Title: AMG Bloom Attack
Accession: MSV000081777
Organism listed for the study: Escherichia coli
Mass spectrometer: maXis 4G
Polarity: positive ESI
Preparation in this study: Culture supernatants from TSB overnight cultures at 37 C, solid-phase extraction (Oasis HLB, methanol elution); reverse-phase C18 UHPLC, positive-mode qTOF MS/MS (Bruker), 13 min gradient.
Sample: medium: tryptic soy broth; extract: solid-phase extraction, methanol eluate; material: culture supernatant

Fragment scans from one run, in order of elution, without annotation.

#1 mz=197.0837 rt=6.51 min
100.052; 1047 | 124.076; 614 | 141.103; 596 | 148.922; 596 | 154.050; 433 | 169.097; 920 | 170.014; 668 | 172.956; 614 | 173.927; 939 | 197.084; 10000

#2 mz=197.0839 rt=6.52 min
81.053; 762 | 98.039; 833 | 129.964; 643 | 134.075; 714 | 140.926; 667 | 153.085; 857 | 154.043; 1214 | 157.857; 643 | 169.090; 1453 | 197.083; 10000

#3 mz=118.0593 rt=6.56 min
76.917; 1185 | 85.927; 323 | 87.986; 503 | 92.927; 323 | 94.923; 287 | 104.914; 359 | 118.059; 10000

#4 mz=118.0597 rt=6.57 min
75.919; 552 | 76.916; 1934 | 94.920; 1575 | 104.914; 829 | 106.996; 829 | 118.058; 10000

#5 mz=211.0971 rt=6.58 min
86.077; 2461 | 98.038; 526 | 109.048; 387 | 114.063; 650 | 141.077; 403 | 154.036; 511 | 168.042; 696 | 183.032; 480 | 183.096; 789 | 211.097; 10000

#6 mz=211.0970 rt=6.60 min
86.077; 2729 | 111.073; 417 | 125.043; 487 | 128.945; 452 | 138.098; 939 | 150.026; 539 | 154.039; 782 | 155.127; 487 | 197.066; 522 | 211.096; 10000

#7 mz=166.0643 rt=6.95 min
84.064; 557 | 107.012; 750 | 122.056; 578 | 124.064; 7046 | 125.044; 1157 | 125.059; 1564 | 126.045; 428 | 148.050; 771 | 151.923; 450 | 166.064; 10000

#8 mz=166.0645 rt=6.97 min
83.045; 981 | 84.946; 1361 | 103.035; 696 | 104.870; 601 | 124.062; 10000 | 125.056; 728 | 125.066; 1202 | 137.932; 1013 | 142.932; 759 | 166.063; 8101

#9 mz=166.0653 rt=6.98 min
84.040; 577 | 122.062; 865 | 124.061; 7021 | 125.061; 1827 | 125.950; 385 | 126.009; 601 | 149.036; 1250 | 149.077; 553 | 166.066; 10000

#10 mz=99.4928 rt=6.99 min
87.988; 2386 | 96.966; 741 | 96.991; 10000 | 97.989; 864

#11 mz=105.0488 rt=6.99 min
79.038; 1713 | 97.968; 401 | 103.036; 1238 | 105.048; 10000

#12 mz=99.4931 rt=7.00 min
87.987; 4768 | 96.991; 10000 | 97.988; 1826

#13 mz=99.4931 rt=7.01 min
87.987; 3655 | 96.990; 10000

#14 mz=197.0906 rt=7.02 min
113.049; 926 | 124.089; 1157 | 130.044; 1065 | 137.042; 695 | 154.045; 880 | 169.102; 880 | 176.984; 1528 | 197.090; 10000

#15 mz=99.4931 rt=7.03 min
87.989; 2896 | 88.982; 1343 | 92.929; 537 | 96.991; 10000 | 97.990; 3313

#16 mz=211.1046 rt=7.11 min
83.071; 625 | 86.081; 1641 | 136.050; 938 | 138.103; 573 | 154.057; 703 | 166.044; 547 | 168.042; 1224 | 170.161; 703 | 184.082; 781 | 211.107; 10000

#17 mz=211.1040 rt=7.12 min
80.934; 475 | 86.079; 1885 | 98.042; 934 | 114.072; 541 | 141.079; 459 | 158.002; 557 | 168.049; 1147 | 183.118; 1147 | 185.132; 475 | 211.106; 10000

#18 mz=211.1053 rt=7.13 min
86.079; 387 | 138.100; 538 | 150.036; 796 | 151.912; 387 | 154.036; 559 | 168.046; 495 | 183.105; 645 | 194.078; 516 | 195.082; 559 | 211.105; 10000

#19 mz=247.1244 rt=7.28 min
107.946; 660 | 118.953; 881 | 121.065; 629 | 124.065; 10000 | 133.038; 755 | 135.946; 723 | 160.059; 566 | 165.079; 1415 | 219.058; 975 | 222.828; 629

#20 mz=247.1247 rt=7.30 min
98.041; 928 | 108.046; 786 | 124.066; 10000 | 135.948; 500 | 155.052; 1143 | 156.035; 536 | 175.957; 536 | 181.934; 750 | 189.079; 607

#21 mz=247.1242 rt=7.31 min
99.050; 1395 | 108.022; 977 | 124.065; 10000 | 135.032; 1209 | 136.008; 977 | 139.957; 977 | 157.072; 1070 | 163.068; 1163 | 174.048; 977 | 189.060; 930

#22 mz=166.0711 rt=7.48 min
80.937; 544 | 121.058; 435 | 122.043; 399 | 122.066; 744 | 124.067; 6572 | 125.062; 1434 | 126.057; 417 | 148.058; 454 | 150.037; 399 | 166.070; 10000

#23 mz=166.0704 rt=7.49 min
83.047; 1233 | 84.031; 811 | 85.062; 456 | 124.067; 10000 | 125.051; 659 | 148.067; 811 | 150.042; 422 | 166.069; 5762

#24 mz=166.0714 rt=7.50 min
83.048; 442 | 85.036; 530 | 107.034; 389 | 108.038; 406 | 120.063; 389 | 124.067; 9487 | 125.057; 1449 | 148.058; 424 | 149.064; 636 | 166.071; 10000

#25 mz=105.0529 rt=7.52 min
79.039; 542 | 103.040; 1132 | 105.052; 10000

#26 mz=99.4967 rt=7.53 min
78.986; 1066 | 87.991; 4338 | 94.992; 1471 | 96.995; 10000 | 97.990; 1912

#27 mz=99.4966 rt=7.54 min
87.993; 2727 | 88.487; 695 | 96.994; 10000 | 97.495; 883 | 99.497; 2219

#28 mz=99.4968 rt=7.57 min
87.987; 3076 | 95.994; 634 | 96.994; 10000 | 97.991; 1583

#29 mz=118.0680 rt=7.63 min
94.930; 992 | 114.004; 819 | 118.069; 10000

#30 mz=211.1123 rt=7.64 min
83.072; 769 | 86.081; 1761 | 98.046; 720 | 99.048; 769 | 123.050; 1067 | 151.067; 645 | 154.050; 695 | 155.132; 546 | 171.166; 546 | 211.111; 10000

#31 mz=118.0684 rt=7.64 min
75.941; 880 | 76.919; 1995 | 91.948; 469 | 118.067; 10000

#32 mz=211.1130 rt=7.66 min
84.065; 670 | 137.050; 424 | 138.108; 469 | 151.040; 625 | 152.089; 469 | 165.084; 714 | 168.050; 536 | 169.045; 759 | 183.122; 1071 | 211.114; 10000

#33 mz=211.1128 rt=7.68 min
86.081; 1953 | 86.102; 671 | 114.077; 533 | 166.101; 375 | 168.086; 414 | 168.109; 355 | 183.040; 513 | 183.129; 434 | 185.138; 533 | 211.114; 10000

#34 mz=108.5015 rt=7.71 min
95.991; 5415 | 96.997; 10000

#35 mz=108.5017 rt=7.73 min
92.037; 3491 | 95.495; 1904 | 96.995; 5078 | 108.502; 10000

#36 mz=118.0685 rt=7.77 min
76.922; 785 | 85.933; 382 | 95.939; 483 | 96.992; 724 | 106.002; 483 | 112.933; 342 | 114.937; 724 | 118.069; 10000

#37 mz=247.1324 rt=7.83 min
80.935; 521 | 124.070; 10000 | 125.071; 1323 | 148.064; 1150 | 184.864; 651 | 188.053; 542 | 203.066; 564 | 205.118; 564 | 230.115; 716 | 247.133; 2300

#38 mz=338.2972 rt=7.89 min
83.072; 1747 | 97.087; 1747 | 111.101; 2225 | 121.089; 1747 | 123.102; 1605 | 149.110; 1437 | 177.143; 1803 | 303.261; 1775 | 321.277; 3127 | 338.298; 10000

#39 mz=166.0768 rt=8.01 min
84.035; 360 | 107.047; 296 | 120.066; 322 | 124.035; 682 | 124.070; 6484 | 125.072; 1068 | 148.078; 643 | 166.077; 10000

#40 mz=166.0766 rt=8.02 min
83.048; 411 | 109.054; 426 | 120.066; 563 | 122.075; 396 | 124.072; 9346 | 125.054; 1005 | 125.076; 1096 | 148.080; 685 | 166.076; 10000

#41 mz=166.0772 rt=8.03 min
84.034; 2151 | 120.065; 1032 | 124.071; 8452 | 124.108; 925 | 125.074; 774 | 126.060; 645 | 140.098; 602 | 144.988; 516 | 148.068; 925 | 166.078; 10000

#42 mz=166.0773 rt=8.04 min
83.045; 674 | 123.076; 410 | 124.071; 10000 | 125.076; 1521 | 134.000; 503 | 148.064; 542 | 149.053; 450 | 166.078; 9102

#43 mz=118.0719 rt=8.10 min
76.924; 682 | 94.927; 394 | 118.071; 10000

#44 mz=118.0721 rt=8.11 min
76.913; 613 | 82.016; 903 | 94.928; 1097 | 118.072; 10000

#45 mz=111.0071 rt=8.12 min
87.994; 2512 | 96.998; 10000 | 97.997; 1144 | 106.002; 6270 | 106.998; 898

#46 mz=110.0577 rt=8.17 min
87.994; 4749 | 92.036; 698 | 93.034; 559 | 96.999; 7095 | 97.995; 1089 | 100.005; 643 | 106.002; 8071 | 107.000; 1257 | 110.059; 10000

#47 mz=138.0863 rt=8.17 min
93.060; 935 | 95.047; 1748 | 97.035; 894 | 108.058; 772 | 121.054; 2683 | 122.160; 488 | 138.087; 10000

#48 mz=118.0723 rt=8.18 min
76.924; 685 | 94.932; 1857 | 97.000; 714 | 118.074; 10000

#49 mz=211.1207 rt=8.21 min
86.086; 2048 | 98.049; 1173 | 114.079; 428 | 138.066; 447 | 143.936; 503 | 168.049; 707 | 178.092; 466 | 182.065; 596 | 183.123; 428 | 211.122; 10000

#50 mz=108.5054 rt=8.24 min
107.045; 972 | 107.955; 1666 | 108.069; 10000 | 108.509; 4236

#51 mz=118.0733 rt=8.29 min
76.926; 1103 | 95.935; 677 | 118.073; 10000

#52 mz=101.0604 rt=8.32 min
97.993; 1417 | 101.061; 10000

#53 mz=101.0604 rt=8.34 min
98.002; 2235 | 98.992; 757 | 101.061; 10000

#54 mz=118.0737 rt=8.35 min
92.938; 749 | 94.933; 782 | 96.993; 358 | 111.968; 684 | 118.074; 10000

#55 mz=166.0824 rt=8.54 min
107.050; 779 | 120.065; 519 | 122.001; 364 | 122.068; 533 | 124.075; 8311 | 125.063; 533 | 137.092; 662 | 148.074; 1130 | 150.052; 390 | 166.082; 10000

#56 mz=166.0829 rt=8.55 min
83.923; 489 | 84.038; 1299 | 107.051; 1231 | 124.038; 540 | 124.076; 9546 | 125.058; 1265 | 125.073; 1332 | 148.063; 826 | 150.057; 489 | 166.083; 10000

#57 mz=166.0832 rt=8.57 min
80.939; 745 | 83.052; 425 | 84.037; 699 | 102.966; 471 | 107.050; 684 | 124.075; 10000 | 125.062; 1064 | 125.077; 866 | 148.073; 1338 | 166.083; 7749

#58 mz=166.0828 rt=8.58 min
84.035; 472 | 84.049; 349 | 104.980; 338 | 124.076; 7036 | 125.062; 728 | 125.075; 728 | 139.110; 308 | 148.075; 913 | 149.067; 472 | 166.083; 10000

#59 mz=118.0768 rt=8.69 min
76.927; 664 | 80.930; 1453 | 105.940; 706 | 114.970; 747 | 118.076; 10000

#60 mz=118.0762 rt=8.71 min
74.932; 410 | 76.927; 2090 | 94.933; 485 | 118.076; 10000
